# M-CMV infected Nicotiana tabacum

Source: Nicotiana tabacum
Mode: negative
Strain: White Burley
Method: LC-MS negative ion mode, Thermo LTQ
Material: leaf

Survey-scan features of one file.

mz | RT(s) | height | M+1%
827.5 | 250 | 5.5e3 | 77
607.3 | 250 | 2.1e3 | -
316.2 | 250 | 1.6e3 | -
734.3 | 250 | 1.2e3 | -
663.2 | 250 | 1.2e3 | -
733.4 | 250 | 9.7e2 | -
287.2 | 250 | 8.5e2 | -
943.6 | 250 | 7.1e2 | -
218.1 | 250 | 1.3e3 | -
866.5 | 250 | 1.3e3 | -
966.3 | 250 | 1.1e3 | -
450.2 | 250 | 1.0e3 | -
845.4 | 250 | 9.7e2 | 26
842.6 | 250 | 8.8e2 | -
411.0 | 251 | 5.2e3 | 32
677.4 | 251 | 4.9e3 | 50
340.9 | 251 | 4.8e3 | 30
365.1 | 251 | 3.2e3 | 23
657.1 | 251 | 2.3e3 | -
699.4 | 251 | 1.5e3 | -
390.2 | 251 | 1.3e3 | -
983.3 | 251 | 7.1e2 | -
888.2 | 251 | 6.9e2 | -
154.3 | 251 | 4.8e3 | -
433.1 | 251 | 2.7e3 | -
541.5 | 251 | 1.3e3 | -
469.2 | 251 | 1.1e3 | -
516.7 | 251 | 9.1e2 | -
410.3 | 251 | 7.5e2 | -
846.3 | 251 | 7.4e2 | -
816.4 | 251 | 6.8e2 | -
801.1 | 252 | 2.9e3 | -
489.3 | 252 | 2.3e3 | 23
763.6 | 252 | 1.8e3 | 22
472.4 | 252 | 1.5e3 | -
542.6 | 252 | 1.2e3 | -
296.5 | 252 | 1.1e3 | -
819.2 | 252 | 1.0e3 | -
533.0 | 252 | 8.4e2 | -
641.5 | 252 | 8.2e2 | -
386.0 | 252 | 7.7e2 | -
323.2 | 252 | 3.9e3 | 27
401.1 | 252 | 1.5e3 | -
825.5 | 252 | 1.2e3 | 51
645.3 | 252 | 1.0e3 | -
723.4 | 252 | 7.3e2 | -
275.2 | 253 | 2.0e3 | -
822.5 | 253 | 1.5e3 | -
663.3 | 253 | 1.0e3 | 46
824.5 | 253 | 1.0e3 | -
434.5 | 253 | 9.3e2 | -
597.4 | 253 | 9.1e2 | -
993.7 | 253 | 8.0e2 | -
847.3 | 253 | 8.0e2 | 82
626.9 | 253 | 7.0e2 | -
713.1 | 253 | 2.4e3 | -
421.2 | 253 | 1.1e3 | -
230.0 | 253 | 1.0e3 | -
853.5 | 253 | 7.7e2 | -
782.1 | 253 | 6.7e2 | 70
203.1 | 254 | 2.4e3 | -
427.2 | 254 | 1.9e3 | 46
301.1 | 254 | 8.2e2 | -
681.4 | 254 | 6.7e2 | -
271.2 | 254 | 1.4e3 | -
312.5 | 254 | 1.2e3 | -
376.3 | 254 | 1.1e3 | -
606.5 | 254 | 7.3e2 | -
220.2 | 255 | 1.5e3 | -
545.4 | 255 | 1.0e3 | -
370.6 | 255 | 9.5e2 | -
366.4 | 255 | 9.1e2 | -
522.5 | 255 | 8.7e2 | -
662.6 | 255 | 8.6e2 | -
289.1 | 255 | 8.5e2 | -
629.0 | 255 | 8.4e2 | -
630.5 | 255 | 7.8e2 | -
456.5 | 255 | 7.2e2 | -
333.3 | 255 | 4.4e3 | 36
265.1 | 255 | 1.2e3 | -
263.1 | 255 | 1.0e3 | -
272.3 | 255 | 8.5e2 | -
238.2 | 255 | 7.1e2 | -
372.1 | 255 | 7.1e2 | -
403.3 | 256 | 2.5e3 | 34
222.9 | 256 | 2.4e3 | -
264.5 | 256 | 1.4e3 | -
224.2 | 256 | 1.0e3 | -
364.7 | 256 | 8.7e2 | -
418.4 | 256 | 8.4e2 | -
517.1 | 256 | 6.8e2 | -
341.1 | 256 | 5.0e3 | 27
833.4 | 256 | 2.0e3 | -
349.2 | 256 | 1.7e3 | -
419.1 | 256 | 1.1e3 | -
371.2 | 256 | 1.0e3 | -
293.1 | 256 | 9.5e2 | -
425.1 | 256 | 8.4e2 | -
389.3 | 256 | 6.9e2 | -
623.7 | 256 | 6.7e2 | -
325.2 | 257 | 4.8e3 | 33
236.1 | 257 | 3.0e3 | -
356.4 | 257 | 2.7e3 | -
841.4 | 257 | 2.2e3 | -
195.0 | 257 | 2.0e3 | -
272.7 | 257 | 1.7e3 | -
311.4 | 257 | 1.1e3 | -
313.2 | 257 | 9.5e2 | -
535.1 | 257 | 9.1e2 | -
665.4 | 257 | 8.7e2 | -
417.1 | 257 | 8.0e2 | -
754.5 | 257 | 7.5e2 | -
388.4 | 257 | 7.0e2 | -
575.5 | 257 | 6.9e2 | -
689.5 | 257 | 2.8e3 | 29
834.5 | 257 | 1.8e3 | -
369.0 | 257 | 7.0e2 | -
826.5 | 257 | 9.3e2 | -
524.5 | 257 | 7.7e2 | -
758.9 | 257 | 7.6e2 | -
500.7 | 257 | 7.4e2 | -
843.5 | 257 | 7.1e2 | 73
648.3 | 257 | 7.0e2 | -
346.3 | 258 | 1.2e3 | -
335.4 | 258 | 1.1e3 | -
308.7 | 258 | 1.0e3 | -
577.6 | 258 | 7.4e2 | -
375.2 | 258 | 7.0e2 | -
967.4 | 258 | 4.2e3 | 65
409.2 | 258 | 1.9e3 | -
519.4 | 258 | 9.8e2 | -
268.1 | 258 | 7.5e2 | -
989.4 | 258 | 7.0e2 | -
515.4 | 258 | 6.9e2 | -
451.3 | 259 | 4.3e3 | 26
473.3 | 259 | 9.2e2 | -
412.7 | 259 | 7.6e2 | -
770.8 | 259 | 7.6e2 | -
265.0 | 259 | 9.6e2 | -
319.3 | 259 | 9.0e2 | -
780.1 | 259 | 9.0e2 | 44
361.2 | 259 | 8.2e2 | -
872.7 | 259 | 7.5e2 | -
707.2 | 259 | 7.0e2 | -
150.1 | 260 | 2.6e3 | -
96.2 | 260 | 1.4e3 | -
343.2 | 260 | 1.3e3 | -
357.1 | 260 | 1.2e3 | -
657.3 | 260 | 8.1e2 | -
344.4 | 260 | 8.0e2 | -
383.0 | 260 | 5.5e3 | -
715.1 | 260 | 3.3e3 | -
222.3 | 260 | 1.3e3 | -
643.4 | 260 | 1.3e3 | -
220.5 | 260 | 9.7e2 | -
324.3 | 260 | 9.3e2 | -
986.4 | 260 | 7.9e2 | -
489.1 | 260 | 7.9e2 | -
447.4 | 260 | 7.8e2 | -
404.8 | 260 | 7.5e2 | -
246.0 | 260 | 7.2e2 | -
559.6 | 260 | 6.9e2 | -
660.4 | 261 | 3.2e3 | -
257.1 | 261 | 2.0e3 | 14
470.7 | 261 | 1.6e3 | -
245.0 | 261 | 1.1e3 | -
382.3 | 261 | 9.6e2 | -
448.5 | 261 | 8.3e2 | -
224.3 | 261 | 7.5e2 | -
746.4 | 261 | 6.9e2 | -
372.8 | 261 | 1.5e3 | -
315.0 | 261 | 1.1e3 | -
662.4 | 261 | 1.1e3 | 69
258.9 | 261 | 1.1e3 | -
400.5 | 261 | 8.6e2 | -
629.5 | 261 | 8.4e2 | -
420.5 | 261 | 7.8e2 | -
687.4 | 262 | 2.7e3 | 38
236.2 | 262 | 1.8e3 | -
497.1 | 262 | 9.2e2 | -
339.3 | 262 | 8.5e2 | -
386.9 | 262 | 7.5e2 | -
465.4 | 262 | 7.3e2 | -
369.3 | 262 | 7.0e2 | -
478.5 | 262 | 6.8e2 | -
645.4 | 262 | 8.0e2 | -
484.8 | 262 | 7.9e2 | -
568.9 | 262 | 7.6e2 | -
342.9 | 262 | 7.4e2 | -
835.4 | 263 | 3.3e3 | 52
807.8 | 263 | 7.6e2 | -
371.2 | 263 | 2.7e3 | -
399.3 | 263 | 2.4e3 | -
349.3 | 263 | 2.1e3 | -
334.8 | 263 | 1.5e3 | -
372.4 | 263 | 1.1e3 | -
417.3 | 263 | 1.1e3 | -
609.3 | 263 | 9.4e2 | -
264.2 | 263 | 8.4e2 | -
610.4 | 263 | 7.8e2 | -
543.4 | 263 | 7.3e2 | -
807.4 | 263 | 7.2e2 | -
691.2 | 264 | 1.3e3 | 38
540.8 | 264 | 9.4e2 | -
579.5 | 264 | 8.1e2 | -
456.8 | 264 | 7.3e2 | -
392.8 | 264 | 7.2e2 | -
361.1 | 264 | 6.8e2 | -
681.7 | 264 | 2.4e3 | 50
409.3 | 264 | 1.4e3 | -
449.0 | 264 | 1.4e3 | -
366.0 | 264 | 1.2e3 | -
535.2 | 264 | 1.2e3 | -
640.6 | 264 | 1.1e3 | -
624.4 | 264 | 9.2e2 | -
894.6 | 264 | 9.0e2 | 58
534.4 | 264 | 8.7e2 | -
140.1 | 264 | 8.2e2 | -
429.1 | 264 | 7.6e2 | -
413.0 | 265 | 5.3e3 | 27
365.1 | 265 | 4.5e3 | 27
435.2 | 265 | 4.2e3 | -
367.2 | 265 | 2.4e3 | -
681.4 | 265 | 2.4e3 | 50
457.2 | 265 | 1.7e3 | -
518.6 | 265 | 1.6e3 | -
392.0 | 265 | 1.2e3 | -
747.8 | 265 | 1.1e3 | -
657.8 | 265 | 1.0e3 | -
672.0 | 265 | 9.6e2 | -
606.8 | 265 | 9.0e2 | -
412.2 | 265 | 8.8e2 | -
426.5 | 265 | 8.6e2 | -
824.6 | 265 | 7.8e2 | -
704.4 | 265 | 7.2e2 | 72
435.0 | 265 | 5.0e3 | -
669.5 | 265 | 1.3e3 | 36
618.6 | 265 | 1.2e3 | -
311.2 | 265 | 9.2e2 | -
450.3 | 265 | 8.9e2 | -
472.4 | 265 | 7.9e2 | -
442.8 | 265 | 7.7e2 | -
708.2 | 265 | 7.5e2 | -
671.4 | 266 | 1.9e3 | -
522.5 | 266 | 1.1e3 | -
689.5 | 266 | 1.1e3 | -
416.7 | 266 | 1.0e3 | -
645.2 | 266 | 1.5e3 | -
313.0 | 266 | 1.0e3 | -
517.5 | 266 | 9.2e2 | -
314.5 | 266 | 7.4e2 | -
626.0 | 266 | 6.8e2 | -
715.1 | 267 | 4.3e3 | 48
531.3 | 267 | 1.8e3 | -
237.0 | 267 | 1.4e3 | -
194.2 | 267 | 8.4e2 | -
327.2 | 267 | 5.4e3 | -
737.4 | 267 | 6.9e2 | -
569.1 | 268 | 2.1e3 | 36
465.3 | 268 | 1.6e3 | -
835.4 | 268 | 1.5e3 | -
853.2 | 268 | 1.2e3 | 48
391.1 | 268 | 1.0e3 | -
317.4 | 268 | 9.6e2 | -
437.2 | 268 | 8.9e2 | -
466.4 | 268 | 8.1e2 | -
662.5 | 268 | 7.8e2 | -
568.2 | 268 | 6.8e2 | -
532.4 | 268 | 2.0e3 | 55
362.3 | 268 | 1.9e3 | -
250.2 | 268 | 1.7e3 | -
317.2 | 268 | 1.2e3 | -
301.2 | 268 | 1.2e3 | -
363.2 | 268 | 8.9e2 | -
721.5 | 268 | 7.1e2 | -
668.7 | 268 | 7.0e2 | -
725.5 | 269 | 1.3e3 | -
643.3 | 269 | 1.2e3 | -
808.3 | 269 | 9.1e2 | -
482.7 | 269 | 8.0e2 | -
499.1 | 269 | 7.3e2 | -
825.6 | 269 | 7.0e2 | -
306.5 | 269 | 1.0e3 | -
390.3 | 269 | 8.2e2 | -
617.0 | 269 | 7.8e2 | -
475.1 | 269 | 7.6e2 | -
258.5 | 269 | 7.0e2 | -
477.4 | 270 | 1.4e3 | -
236.3 | 270 | 1.2e3 | -
334.2 | 270 | 1.2e3 | -
395.1 | 270 | 1.2e3 | -
286.8 | 270 | 1.2e3 | -
479.4 | 270 | 7.8e2 | -
817.4 | 270 | 6.9e2 | -
307.3 | 270 | 4.0e3 | -
308.4 | 270 | 1.6e3 | -
266.9 | 270 | 1.6e3 | -
305.2 | 270 | 1.4e3 | -
348.4 | 270 | 1.0e3 | -
419.0 | 270 | 7.3e2 | -
376.5 | 270 | 6.8e2 | -
411.1 | 271 | 1.1e3 | -
246.2 | 271 | 7.2e2 | -
626.6 | 271 | 7.1e2 | -
518.2 | 271 | 7.0e2 | -
327.3 | 271 | 5.3e3 | -
228.2 | 271 | 1.9e3 | -
851.5 | 271 | 1.3e3 | -
536.4 | 271 | 8.2e2 | -
824.4 | 271 | 7.5e2 | -
726.5 | 271 | 7.3e2 | -
484.9 | 271 | 6.8e2 | -
621.4 | 272 | 2.2e3 | 42
409.2 | 272 | 2.2e3 | -
478.5 | 272 | 1.5e3 | -
364.8 | 272 | 1.0e3 | -
369.2 | 272 | 9.4e2 | -
300.9 | 272 | 7.1e2 | -
111.1 | 272 | 2.9e3 | -
252.0 | 272 | 1.2e3 | -
418.2 | 272 | 1.1e3 | -
314.5 | 272 | 7.9e2 | -
193.0 | 272 | 1.9e3 | -
280.5 | 272 | 1.3e3 | -
333.2 | 272 | 1.3e3 | -
833.4 | 272 | 7.2e2 | 65
605.6 | 272 | 7.1e2 | -
332.3 | 273 | 1.1e3 | -
321.2 | 273 | 9.9e2 | -
372.2 | 273 | 8.9e2 | -
276.9 | 273 | 8.0e2 | -
602.7 | 273 | 7.5e2 | -
389.1 | 273 | 7.2e2 | -
224.1 | 273 | 7.1e2 | -
500.5 | 273 | 6.8e2 | -
455.2 | 273 | 6.7e2 | -
309.3 | 273 | 3.3e3 | -
307.2 | 273 | 2.8e3 | 19
519.4 | 273 | 2.0e3 | -
310.4 | 273 | 1.8e3 | -
263.2 | 273 | 1.6e3 | -
264.3 | 273 | 1.5e3 | -
771.4 | 273 | 1.3e3 | -
667.5 | 273 | 9.5e2 | -
357.6 | 273 | 7.0e2 | -
568.8 | 274 | 1.5e3 | -
663.4 | 274 | 1.1e3 | -
807.5 | 274 | 9.7e2 | -
434.8 | 274 | 8.5e2 | -
431.2 | 274 | 8.2e2 | -
591.2 | 274 | 7.6e2 | -
522.8 | 274 | 4.7e3 | -
349.2 | 274 | 2.8e3 | -
323.3 | 274 | 2.1e3 | 33
350.5 | 274 | 1.3e3 | -
563.3 | 274 | 1.3e3 | -
447.3 | 274 | 9.4e2 | -
524.9 | 274 | 8.5e2 | -
644.6 | 274 | 8.0e2 | -
734.5 | 274 | 7.8e2 | -
697.2 | 274 | 6.8e2 | -
312.6 | 275 | 1.4e3 | -
715.1 | 275 | 1.3e3 | -
808.3 | 275 | 1.1e3 | -
499.2 | 275 | 1.1e3 | -
304.4 | 275 | 7.0e2 | -
296.5 | 275 | 9.9e2 | -
559.1 | 275 | 9.7e2 | -
368.3 | 275 | 7.9e2 | -
846.5 | 275 | 6.9e2 | -
440.6 | 276 | 1.6e3 | -
453.3 | 276 | 1.3e3 | -
559.5 | 276 | 1.1e3 | -
371.0 | 276 | 1.1e3 | -
378.4 | 276 | 8.8e2 | -
661.5 | 276 | 6.8e2 | -
341.3 | 276 | 2.0e3 | -
673.2 | 276 | 1.8e3 | 45
342.4 | 276 | 1.0e3 | -
220.2 | 276 | 9.0e2 | -
643.6 | 276 | 8.7e2 | -
462.6 | 276 | 8.2e2 | -
562.4 | 276 | 8.1e2 | -
632.9 | 276 | 7.0e2 | -
144.2 | 277 | 4.2e3 | -
539.5 | 277 | 2.8e3 | 36
691.2 | 277 | 2.4e3 | 40
212.1 | 277 | 2.2e3 | -
409.1 | 277 | 1.6e3 | -
270.2 | 277 | 1.1e3 | -
937.0 | 277 | 1.0e3 | -
554.5 | 277 | 6.8e2 | -
579.2 | 277 | 2.2e3 | -
433.1 | 277 | 1.1e3 | -
403.0 | 277 | 8.3e2 | -
685.4 | 277 | 8.2e2 | -
365.2 | 277 | 7.4e2 | -
601.4 | 278 | 8.2e2 | -
581.2 | 278 | 8.1e2 | -
538.9 | 278 | 7.6e2 | -
